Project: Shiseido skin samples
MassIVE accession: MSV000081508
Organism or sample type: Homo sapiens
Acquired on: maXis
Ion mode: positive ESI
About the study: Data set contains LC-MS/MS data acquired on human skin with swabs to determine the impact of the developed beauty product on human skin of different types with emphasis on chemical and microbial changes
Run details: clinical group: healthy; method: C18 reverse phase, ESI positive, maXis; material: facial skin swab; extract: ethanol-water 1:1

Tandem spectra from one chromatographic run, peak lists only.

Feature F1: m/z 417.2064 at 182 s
m/z              интенсивность
=================================
89.058           26.4
109.026          45.4
129.052          19.0
133.085          24.3
151.099          16.7
153.055          49.2
173.079          84.2
177.111          14.0
195.121          20.7
197.083          15.2
217.103          100.0
218.110          13.8
219.121          13.2
241.108          22.9
261.128          99.8
273.132          20.6
285.137          13.1
295.141          20.2
305.155          89.6
349.184          46.6
391.195          31.5
393.204          45.2

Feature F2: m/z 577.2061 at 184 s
m/z              интенсивность
=================================
123.043          28.9
133.086          48.1
151.095          40.3
153.052          23.8
177.116          50.4
195.123          49.9
197.076          35.9
234.125          24.0
239.148          30.0
259.113          43.7
285.035          25.8
285.133          28.4
304.060          32.6
331.155          28.2
347.174          100.0
367.798          36.2
437.166          24.8
466.202          32.6
484.827          25.6
492.060          23.8
575.192          33.6
575.270          44.4

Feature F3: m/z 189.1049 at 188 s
m/z              интенсивность
=================================
97.100           100.0
110.976          57.1
152.954          57.1
165.959          70.6
170.960          61.9

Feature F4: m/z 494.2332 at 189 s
m/z              интенсивность
=================================
109.025          19.2
173.075          31.1
177.111          22.5
217.101          29.6
261.132          69.9
273.129          19.0
277.093          20.5
295.164          13.6
305.155          72.0
329.154          14.1
349.184          59.9
393.206          38.8
413.174          17.5
435.217          17.3
437.230          18.9
444.714          13.8
455.214          12.8
467.757          20.1
479.253          20.1
491.244          59.2
491.742          100.0
492.245          56.1

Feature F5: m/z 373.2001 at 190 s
m/z              интенсивность
=================================
87.052           4.9
89.058           53.0
90.059           5.9
133.084          100.0
134.088          11.5
144.078          8.4
151.101          5.6
166.090          28.7
175.092          7.3
177.110          47.9
188.105          16.6
210.120          6.3
221.140          14.0
232.123          12.2
239.148          9.9
254.145          5.5
265.163          4.9
283.176          23.9
318.706          6.4
362.215          11.8
362.725          5.2
373.203          14.5

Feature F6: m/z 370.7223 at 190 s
m/z              интенсивность
=================================
89.057           61.4
107.067          7.6
133.085          100.0
133.135          6.9
144.073          12.0
176.970          10.7
177.108          32.3
178.111          7.8
188.102          11.3
199.122          8.9
210.112          6.9
211.168          7.1
221.139          41.4
261.125          8.9
283.176          17.0
287.151          8.2
311.083          9.1
340.218          7.6
348.382          9.5
354.230          9.6
362.219          12.0
362.724          13.2

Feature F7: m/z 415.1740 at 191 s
m/z              интенсивность
=================================
89.062           44.9
125.100          32.1
133.083          70.2
134.088          35.8
173.079          42.3
176.100          58.1
238.061          47.6
252.117          47.2
261.900          31.3
303.139          100.0
324.138          43.0
338.839          38.5
341.064          33.2
370.181          46.0
391.184          32.4
392.185          36.6
393.195          38.5
393.269          44.1
403.073          33.2
403.216          58.5
408.999          45.7
413.205          61.1

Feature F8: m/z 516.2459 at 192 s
m/z              интенсивность
=================================
153.056          32.0
184.006          18.7
204.084          19.2
217.107          40.7
225.061          24.1
261.132          81.0
277.095          22.8
306.155          26.4
349.180          51.7
368.092          20.0
383.194          26.9
393.215          27.7
435.223          51.4
460.776          19.4
471.187          19.2
481.261          20.8
491.240          17.7
507.487          30.7
507.870          17.6
513.257          100.0
513.772          59.2
514.260          84.5

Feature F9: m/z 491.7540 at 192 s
m/z              интенсивность
=================================
89.060           21.0
131.073          17.8
133.085          59.2
153.055          24.2
173.075          19.4
177.113          21.8
189.046          18.2
195.132          20.5
217.104          48.8
239.151          32.3
261.126          53.3
277.094          28.7
305.154          38.9
307.132          16.9
329.161          21.8
349.186          34.3
391.196          16.8
435.218          27.1
437.237          24.8
467.752          17.1
479.245          37.8
491.747          100.0

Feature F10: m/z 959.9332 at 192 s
m/z              интенсивность
=================================
165.094          45.1
197.081          61.3
245.079          36.4
272.067          30.1
342.177          46.8
374.200          45.6
461.243          34.1
506.072          37.6
590.193          34.7
650.201          30.6
651.216          42.2
655.359          36.4
664.200          39.9
743.417          31.8
864.504          38.7
877.283          45.1
883.635          40.5
904.633          52.0
927.969          30.6
937.893          37.0
949.999          75.7
958.008          100.0

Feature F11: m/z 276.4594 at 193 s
m/z              интенсивность
=================================
107.045          43.7
167.067          40.2
174.076          63.2
183.097          66.1
189.041          100.0
194.901          32.8
203.152          10.3
209.060          13.8
212.923          12.6
218.102          57.5
234.070          43.7
240.032          69.5
240.110          32.2
245.051          43.1
251.081          69.0
262.127          74.7
266.949          44.8
267.116          28.2

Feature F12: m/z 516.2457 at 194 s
m/z              интенсивность
=================================
89.059           39.3
133.084          22.2
154.058          20.2
173.078          27.4
195.118          28.3
217.105          77.2
233.060          27.6
261.131          17.5
283.171          26.9
305.165          35.8
306.161          22.2
329.162          27.9
349.187          42.3
395.209          17.8
435.222          28.0
437.236          54.7
456.811          18.3
457.217          17.5
479.249          30.8
513.254          100.0
513.767          85.1
514.258          71.4

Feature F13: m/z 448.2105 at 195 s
m/z              интенсивность
=================================
109.024          29.7
111.041          100.0
117.091          29.3
120.047          62.0
153.059          31.5
175.100          42.8
192.926          36.7
199.091          33.6
218.096          32.3
254.143          31.0
265.160          37.6
274.991          55.0
292.903          36.7
350.962          30.1
362.085          30.6
367.084          33.6
375.026          41.1
391.195          32.8
405.854          33.6
420.323          48.9
425.215          33.6
446.208          44.1

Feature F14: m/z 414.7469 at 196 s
m/z              интенсивность
=================================
89.059           58.9
133.085          100.0
134.087          7.0
144.077          4.2
155.099          8.3
166.089          13.5
175.096          7.7
177.111          52.7
178.117          4.4
188.103          16.8
195.123          4.3
199.122          9.5
210.116          11.2
221.139          19.0
232.129          5.9
243.152          4.6
254.142          5.2
265.162          6.1
283.176          12.6
327.201          5.2
406.247          11.4
406.750          8.1

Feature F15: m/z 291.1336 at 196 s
m/z              интенсивность
=================================
107.067          19.6
154.056          22.8
189.037          12.9
202.897          13.5
207.050          40.4
208.058          15.8
215.058          16.0
227.099          19.8
230.071          5.9
233.071          100.0
233.892          14.8
234.070          30.3
248.994          12.1
250.931          14.1
251.077          58.0
251.968          13.1
260.911          12.7
265.908          15.4
277.094          78.4
284.144          19.0
289.165          19.2

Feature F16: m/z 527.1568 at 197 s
m/z              интенсивность
=================================
133.083          4.3
181.049          100.0
182.055          6.4
185.078          27.3
186.081          5.0
199.062          9.1
305.154          6.5
343.101          16.3

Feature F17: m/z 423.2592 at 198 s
m/z              интенсивность
=================================
87.042           13.5
89.059           37.5
123.122          12.4
133.085          94.0
134.088          17.2
166.094          21.2
174.063          14.8
210.116          81.2
233.069          28.7
254.139          27.1
265.126          14.8
265.154          13.2
277.094          18.6
303.126          14.0
351.687          18.6
353.225          12.8
406.250          27.3
414.200          13.2
415.269          14.9
415.771          14.3
417.238          100.0
421.221          16.5

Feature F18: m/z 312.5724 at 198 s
m/z              интенсивность
=================================
149.053          12.1
152.069          9.6
181.052          100.0
183.062          12.4
190.136          11.5
202.939          13.0
215.025          11.3
215.876          11.4
226.010          9.8
237.024          15.5
262.916          11.5
269.100          12.8
277.047          10.6
277.071          9.5
279.056          8.8
283.022          9.5
287.885          13.6
290.894          9.0
295.045          13.5
297.030          8.3
301.076          12.9
302.073          11.2

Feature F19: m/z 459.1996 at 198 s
m/z              интенсивность
=================================
131.073          33.8
133.091          49.2
141.094          23.9
146.110          25.8
233.067          24.2
251.080          38.1
254.123          23.0
289.069          32.1
293.879          25.0
307.680          27.5
310.140          23.9
347.351          24.7
401.264          27.5
417.206          25.3
426.237          37.8
427.250          26.1
436.208          100.0
448.253          32.4
456.744          26.4
456.973          23.6
457.017          28.7
457.153          23.9

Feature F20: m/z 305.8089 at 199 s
m/z              интенсивность
=================================
89.060           27.9
97.026           27.2
123.056          33.1
139.050          26.0
174.072          32.6
189.042          26.0
195.766          31.9
207.053          86.8
218.099          30.9
223.091          25.5
233.068          83.3
240.113          49.0
251.079          54.2
251.156          28.4
261.075          28.9
262.124          100.0
267.006          29.2
267.088          46.6
268.096          34.6
277.096          69.4
284.136          35.0
293.144          42.7

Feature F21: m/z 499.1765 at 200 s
m/z              интенсивность
=================================
99.048           36.0
174.069          58.4
184.135          31.5
185.087          75.9
233.073          43.5
237.147          31.2
240.106          32.8
251.027          35.7
251.092          31.8
257.072          38.0
262.120          35.4
337.157          28.2
347.134          31.5
357.871          29.9
414.195          33.4
434.866          32.8
458.232          37.3
458.524          38.9
469.247          89.6
469.758          100.0
480.242          49.3
480.485          36.3

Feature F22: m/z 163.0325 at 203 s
m/z              интенсивность
=================================
95.047           15.1
97.990           13.3
134.012          33.0
143.994          15.3
145.107          16.4
145.930          10.9
151.040          100.0
157.028          18.9

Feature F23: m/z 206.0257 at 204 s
m/z              интенсивность
=================================
151.041          100.0
152.946          22.1
169.053          23.5
178.117          28.9

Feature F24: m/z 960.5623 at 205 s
m/z              интенсивность
=================================
89.059           95.4
133.086          100.0
175.098          87.4
177.110          54.9
178.176          65.2
221.137          42.9
317.075          40.6
333.062          74.9
357.145          51.4
359.248          46.9
502.248          45.1
551.031          45.1
575.222          47.4
611.356          49.2
630.575          61.7
654.305          50.3
677.991          41.1
822.179          41.1
943.594          79.4
946.563          52.6
957.847          42.3
957.996          47.4

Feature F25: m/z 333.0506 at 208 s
m/z              интенсивность
=================================
117.052          70.9
119.046          71.8
143.090          100.0
167.064          47.9
177.114          67.5
191.139          22.2
191.197          90.6
195.103          52.2
276.918          74.4
312.941          72.7
317.211          64.1
323.805          31.6
326.832          88.9
329.820          25.6
331.177          85.5
331.208          87.2

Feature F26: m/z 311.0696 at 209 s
m/z              интенсивность
=================================
86.099           51.6
107.063          46.9
149.088          75.0
155.095          78.1
156.072          40.6
158.084          54.7
173.051          46.9
197.006          71.9
200.134          65.6
224.950          100.0
230.926          47.7
238.011          45.3
238.878          55.5
247.128          62.5
248.938          65.6
258.892          50.0
266.942          39.9
273.099          64.9
284.893          77.3
292.183          54.7
293.171          64.9
300.906          63.3

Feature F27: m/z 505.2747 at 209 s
m/z              интенсивность
=================================
133.087          37.1
173.067          39.2
174.084          44.8
175.050          34.5
177.115          100.0
228.907          39.6
231.906          36.2
239.160          40.9
298.173          38.8
312.801          38.4
341.397          43.1
393.849          35.8
398.254          35.8
410.838          51.7
422.830          35.4
442.481          37.9
446.865          49.6
481.235          34.9
483.778          41.4
487.593          47.4
498.491          56.9
503.324          49.6

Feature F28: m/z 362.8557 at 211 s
m/z              интенсивность
=================================
80.054           47.7
89.059           58.4
124.081          45.8
131.068          58.4
133.085          70.8
134.087          32.2
171.036          55.2
175.095          43.5
177.112          100.0
189.042          46.8
196.082          34.7
233.069          58.4
240.110          71.1
263.099          34.4
283.171          64.0
284.178          32.2
305.058          28.9
326.062          31.2
349.117          31.5
351.926          34.7
356.917          37.0
359.188          31.8

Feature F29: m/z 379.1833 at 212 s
m/z              интенсивность
=================================
89.059           70.2
133.085          72.2
177.112          59.4
189.042          49.6
218.094          31.0
221.133          31.7
233.069          100.0
234.075          19.6
240.119          36.6
250.126          19.2
251.077          30.6
262.122          66.0
277.095          70.6
283.176          26.0
284.141          22.2
303.109          21.2
321.121          34.0
328.164          22.6
357.107          41.9
372.200          26.1

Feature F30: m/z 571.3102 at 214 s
m/z              интенсивность
=================================
87.041           7.9
89.058           47.1
117.091          7.8
133.085          100.0
134.088          7.8
144.079          8.3
166.091          12.8
175.096          5.6
177.111          48.4
178.116          6.8
188.100          6.2
210.114          12.7
221.137          24.0
232.128          16.2
254.140          9.3
265.166          5.6
283.180          15.7
327.201          9.8
353.215          5.6
479.241          5.4
568.849          7.8
569.356          10.0

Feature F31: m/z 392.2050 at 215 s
m/z              интенсивность
=================================
87.046           6.6
89.057           56.9
107.066          6.7
117.097          9.3
124.081          11.5
133.085          100.0
134.092          9.1
164.104          13.8
168.107          8.2
175.096          10.5
177.111          50.6
183.073          7.0
221.139          9.5
239.151          7.3
262.126          7.2
271.126          7.0
277.096          6.8
283.168          22.6
307.187          7.1
321.116          7.0
327.206          15.1
348.877          7.1

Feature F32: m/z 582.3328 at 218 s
m/z              интенсивность
=================================
117.107          16.1
133.084          100.0
135.103          14.1
155.102          21.7
175.091          14.6
177.111          53.6
221.144          43.9
239.141          16.3
251.073          13.3
265.165          33.9
277.090          15.4
303.324          14.5
305.158          12.4
321.139          12.6
327.204          17.5
331.698          15.2
368.867          15.8
371.225          13.5
396.845          15.1
501.670          14.2
567.980          17.6
582.325          26.8

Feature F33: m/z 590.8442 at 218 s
m/z              интенсивность
=================================
89.058           95.5
90.973           25.4
103.082          26.3
133.086          60.4
149.064          24.9
159.109          31.1
177.112          100.0
178.126          30.5
184.104          26.0
237.103          30.2
243.172          31.6
298.045          31.3
309.200          26.0
353.204          25.7
382.207          36.5
386.911          29.1
433.829          24.3
542.850          23.4
543.928          25.7
552.195          25.4
566.504          34.7
589.332          25.7

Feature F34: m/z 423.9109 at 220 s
m/z              интенсивность
=================================
89.058           69.1
90.062           8.1
103.039          7.1
107.076          8.3
131.069          8.0
133.084          100.0
164.111          7.4
175.094          17.1
177.111          92.0
219.123          7.7
221.142          21.0
237.110          7.6
239.149          10.6
241.106          8.0
283.175          27.3
283.996          8.5
284.168          10.0
312.055          7.2
327.198          13.1
349.179          7.9
383.984          9.9
415.254          7.9

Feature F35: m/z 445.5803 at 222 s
m/z              интенсивность
=================================
89.058           34.6
90.063           8.9
124.081          8.0
133.085          100.0
134.089          5.2
144.076          6.4
146.094          11.0
177.109          34.2
178.113          5.6
188.102          7.7
199.122          11.0
219.078          5.3
221.140          8.5
223.152          5.3
232.126          7.7
239.151          6.9
254.144          5.6
265.163          7.4
283.175          17.7
327.203          8.0
350.684          6.1
437.240          6.9

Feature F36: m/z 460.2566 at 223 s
m/z              интенсивность
=================================
89.059           46.3
124.080          12.0
133.085          100.0
144.076          9.3
155.102          9.6
166.089          26.7
175.094          11.3
177.111          50.1
179.116          10.9
186.118          8.4
188.103          20.6
195.120          15.0
199.122          14.5
210.117          15.4
218.099          9.1
221.135          28.5
239.147          10.7
243.150          12.8
265.166          8.7
283.177          24.0
353.213          13.0
437.234          19.6

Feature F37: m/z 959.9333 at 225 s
m/z              интенсивность
=================================
195.060          51.9
271.039          60.8
315.107          71.1
323.116          68.9
338.140          48.2
418.167          66.7
451.208          64.5
491.776          62.2
527.527          100.0
562.971          60.0
576.938          63.7
597.402          48.9
642.763          53.4
663.693          59.3
727.801          61.5
730.147          54.8
743.719          57.0
819.838          91.1
841.823          91.9
846.970          49.6
875.266          47.4
957.458          51.2

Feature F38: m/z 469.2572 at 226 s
m/z              интенсивность
=================================
115.041          18.4
123.052          19.1
133.085          100.0
177.110          29.9
186.116          22.6
193.137          21.9
196.128          17.1
221.139          33.7
232.138          27.1
265.165          27.7
284.052          18.8
326.229          18.2
365.192          21.3
374.286          20.8
393.870          22.2
412.699          24.0
432.793          17.5
438.244          19.3
452.436          17.5
459.976          23.7
467.222          18.6
467.256          41.2

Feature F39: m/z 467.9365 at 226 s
m/z              интенсивность
=================================
87.040           16.9
89.058           40.5
101.056          14.1
133.088          100.0
134.095          11.9
166.087          13.8
168.102          17.4
177.109          45.9
235.128          14.3
239.151          17.1
283.177          12.5
298.149          20.2
315.338          16.6
328.387          13.0
332.961          12.2
334.866          14.7
392.823          12.5
426.916          12.2
430.902          12.5
437.850          19.3
448.977          14.3
466.242          16.1

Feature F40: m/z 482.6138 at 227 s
m/z              интенсивность
=================================
89.060           50.8
133.086          96.2
134.089          23.8
135.076          20.5
151.081          24.0
177.111          100.0
186.087          22.1
221.133          42.1
265.856          24.9
272.930          33.6
283.172          32.5
286.003          26.6
293.143          25.2
309.095          23.1
343.318          24.5
354.803          22.6
354.832          30.3
374.817          20.5
413.338          23.3
414.352          24.0
438.196          24.7
450.238          37.4

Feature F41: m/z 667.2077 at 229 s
m/z              интенсивность
=================================
133.081          60.7
169.051          60.7
177.116          60.0
205.049          83.0
221.009          57.0
280.157          57.8
310.143          63.7
313.088          63.0
353.966          88.9
364.957          69.6
375.377          92.6
381.077          55.6
383.128          67.4
417.140          91.1
430.093          92.6
463.125          53.3
473.350          71.1
533.600          66.7
549.095          66.7
562.785          85.2
583.766          100.0
641.918          53.3

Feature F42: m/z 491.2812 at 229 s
m/z              интенсивность
=================================
89.058           30.4
115.053          36.2
133.086          29.7
177.118          48.3
202.141          33.4
209.094          32.8
220.929          25.3
277.113          31.8
284.111          26.0
309.817          38.2
321.930          28.7
325.296          38.8
327.210          37.5
328.968          26.7
393.290          37.2
451.212          34.1
456.237          36.2
456.732          33.1
459.266          27.7
471.275          26.7
480.434          44.3
491.279          100.0

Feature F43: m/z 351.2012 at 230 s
m/z              интенсивность
=================================
138.051          45.6
158.111          39.8
230.078          30.4
251.119          57.6
258.931          32.5
281.898          53.4
295.870          45.0
332.881          24.6
333.205          100.0
333.999          38.7
334.207          40.8
336.215          49.7
340.904          43.5
349.155          27.7
349.188          91.6

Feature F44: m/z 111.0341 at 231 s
m/z              интенсивность
=================================
79.021           28.8
88.018           49.7
97.027           51.3
99.013           100.0
102.014          37.2

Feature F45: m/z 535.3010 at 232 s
m/z              интенсивность
=================================
87.051           12.7
89.058           34.4
90.074           12.8
113.060          15.9
115.078          20.5
123.040          13.3
132.100          12.7
133.085          100.0
135.088          13.7
177.111          58.5
177.133          14.4
221.134          17.1
225.056          15.4
243.152          12.5
283.175          26.9
284.144          12.5
303.362          18.4
333.134          13.2
415.250          13.9
455.135          13.3
533.233          14.3
533.302          13.2

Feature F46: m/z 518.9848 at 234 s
m/z              интенсивность
=================================
95.012           18.9
188.100          14.1
211.081          20.1
215.112          21.2
248.914          22.6
290.080          26.1
307.151          18.9
312.153          16.2
327.202          20.3
368.971          14.6
389.201          16.1
392.827          16.4
415.966          15.2
418.835          19.8
438.917          14.6
442.822          16.2
463.249          15.2
498.489          21.2
507.494          100.0
510.493          18.0
511.520          19.9
513.874          15.2

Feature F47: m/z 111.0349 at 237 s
m/z              интенсивность
=================================
79.016           100.0
88.024           73.6
91.026           80.8
100.043          34.4
108.013          71.2

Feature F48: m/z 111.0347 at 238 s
m/z              интенсивность
=================================
87.006           57.7
88.022           100.0
91.991           8.1
96.010           50.9
99.006           8.1
100.030          6.3
109.035          18.9

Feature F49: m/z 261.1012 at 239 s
m/z              интенсивность
=================================
130.078          14.4
149.153          15.2
167.102          47.2
180.946          39.2
212.914          91.2
233.113          59.2
240.118          100.0
242.039          60.8
244.019          65.6

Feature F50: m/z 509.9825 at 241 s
m/z              интенсивность
=================================
89.056           39.7
95.009           19.8
133.088          23.0
147.101          26.5
155.096          20.2
177.108          41.7
177.175          20.6
183.101          20.4
243.151          19.3
324.390          22.0
358.206          18.3
363.092          18.1
418.819          20.0
433.973          25.1
451.143          20.8
465.325          19.6
481.023          19.4
498.553          20.4
507.498          100.0
507.989          24.2
508.310          38.7
509.987          27.3

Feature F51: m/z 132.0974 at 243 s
m/z              интенсивность
=================================
86.098           100.0
90.944           66.0
113.964          78.9

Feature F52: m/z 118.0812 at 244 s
m/z              интенсивность
=================================
100.023          24.4
113.962          100.0

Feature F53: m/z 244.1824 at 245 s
m/z              интенсивность
=================================
107.081          6.5
133.968          8.8
163.150          8.9
180.174          25.1
192.961          12.8
204.925          7.1
212.921          6.3
225.125          8.6
226.180          100.0
227.184          16.3
227.956          7.8
230.923          10.3

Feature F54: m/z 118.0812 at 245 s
m/z              интенсивность
=================================
99.004           16.0
100.030          20.9
113.959          8.4
118.084          100.0

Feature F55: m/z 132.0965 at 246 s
m/z              интенсивность
=================================
86.095           16.1
113.961          100.0
114.844          9.0

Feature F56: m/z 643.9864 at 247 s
m/z              интенсивность
=================================
89.066           61.2
100.111          33.7
107.071          33.0
117.088          36.6
124.079          32.1
131.068          60.2
133.085          100.0
197.104          34.3
222.142          32.7
225.075          29.1
232.084          34.9
259.208          34.9
283.094          28.8
293.862          28.2
350.882          35.3
353.896          34.9
431.249          28.5
451.090          31.1
473.891          29.8
480.798          30.7
567.319          28.5
623.541          30.7

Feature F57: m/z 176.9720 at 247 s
m/z              интенсивность
=================================
149.984          67.8
159.976          100.0

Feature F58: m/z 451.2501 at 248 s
m/z              интенсивность
=================================
87.045           45.0
103.073          80.8
121.102          43.4
178.120          48.0
205.138          41.9
209.139          52.0
221.156          44.4
223.053          43.4
251.079          38.9
283.018          67.2
284.864          56.1
293.169          41.9
309.168          53.0
359.879          48.5
373.234          40.9
386.870          40.4
417.110          56.6
428.853          45.4
433.741          38.9
437.825          63.1
449.250          100.0
449.296          49.0

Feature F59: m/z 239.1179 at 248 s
m/z              интенсивность
=================================
163.076          100.0
163.838          10.4
164.078          45.3
173.929          55.7
183.951          63.2
220.060          40.8

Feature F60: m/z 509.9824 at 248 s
m/z              интенсивность
=================================
89.056           40.2
103.075          82.2
103.098          27.7
117.092          29.2
131.106          26.9
133.088          50.2
147.096          30.9
160.986          22.1
165.112          21.8
221.137          34.3
245.933          21.5
263.083          27.1
321.912          30.1
325.928          22.9
355.332          36.4
375.884          22.3
439.743          25.3
498.488          37.5
507.254          38.6
507.290          28.2
507.503          100.0
508.002          25.0

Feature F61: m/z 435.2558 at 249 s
m/z              интенсивность
=================================
123.043          87.1
149.081          45.4
165.089          68.2
175.146          100.0
188.102          58.3
191.064          39.4
268.128          72.7
281.013          63.6
284.086          50.8
293.227          38.6
304.877          93.9
308.902          42.4
337.048          50.0
342.243          37.1
345.031          81.1
361.230          50.0
381.695          44.7
390.237          37.1
394.309          38.6
398.234          34.8
417.252          58.3
433.260          69.7

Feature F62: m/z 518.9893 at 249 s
m/z              интенсивность
=================================
103.073          39.9
204.007          23.4
283.880          21.9
340.330          27.5
372.218          20.7
386.730          30.9
422.863          19.2
439.530          24.1
442.210          29.0
454.941          27.7
455.730          19.5
461.240          35.0
471.722          18.5
472.992          21.7
478.836          20.4
489.480          29.0
498.442          22.4
498.489          79.5
507.503          100.0
510.003          23.1
517.272          29.7
517.336          34.8

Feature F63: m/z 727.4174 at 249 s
m/z              интенсивность
=================================
93.069           93.1
95.087           94.8
175.132          76.7
221.143          93.1
295.090          85.3
327.161          85.3
338.092          73.3
350.047          71.6
355.035          76.7
419.229          89.7
469.009          75.9
509.248          93.1
515.664          78.4
538.296          94.0
543.809          100.0
545.137          75.9
569.322          77.6
612.337          77.6
618.388          80.2
623.062          73.3
724.665          82.8
725.374          70.7
